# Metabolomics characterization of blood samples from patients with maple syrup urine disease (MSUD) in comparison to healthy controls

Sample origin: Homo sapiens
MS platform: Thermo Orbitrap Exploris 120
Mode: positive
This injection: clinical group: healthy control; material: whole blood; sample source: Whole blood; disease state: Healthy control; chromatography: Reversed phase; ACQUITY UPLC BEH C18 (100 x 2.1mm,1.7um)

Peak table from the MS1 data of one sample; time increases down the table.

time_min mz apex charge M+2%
0.88 162.022 3.3e5 - -
0.88 159.028 2.8e5 - -
0.88 332.075 2.6e5 - -
0.88 291.064 2.2e5 - -
0.88 645.186 1.9e5 - -
0.88 201.123 1.8e5 - -
0.88 280.139 1.7e5 - -
0.88 151.055 1.6e5 - -
0.88 278.080 1.6e5 - -
0.88 447.971 1.6e5 - -
0.88 131.034 1.5e5 - -
0.88 664.117 1.1e5 - -
0.88 162.112 9.8e4 - -
0.88 446.001 9.4e4 - -
0.89 282.120 8.9e5 1 -
0.89 77.023 6.0e5 - -
0.89 233.059 6.0e5 - -
0.89 273.084 6.0e5 - -
0.89 138.043 5.1e5 - -
0.89 76.021 3.1e5 - -
0.89 290.080 2.9e5 - -
0.89 102.055 2.7e5 - -
0.89 84.044 2.5e5 - -
0.89 231.139 2.2e5 - -
0.89 351.158 2.2e5 - -
0.89 68.353 2.1e5 - -
0.89 151.058 1.9e5 - -
0.89 613.177 1.9e5 - -
0.89 378.115 1.8e5 - -
0.89 694.085 1.8e5 - -
0.89 678.120 1.8e5 - -
0.89 172.097 1.7e5 - -
0.89 234.564 1.6e5 - -
0.89 245.059 1.4e5 - -
0.89 444.130 1.3e5 - -
0.89 364.117 1.2e5 - -
0.89 230.139 1.2e5 - -
0.89 485.280 1.1e5 - -
0.89 199.988 1.0e5 - -
0.89 226.082 9.6e4 - -
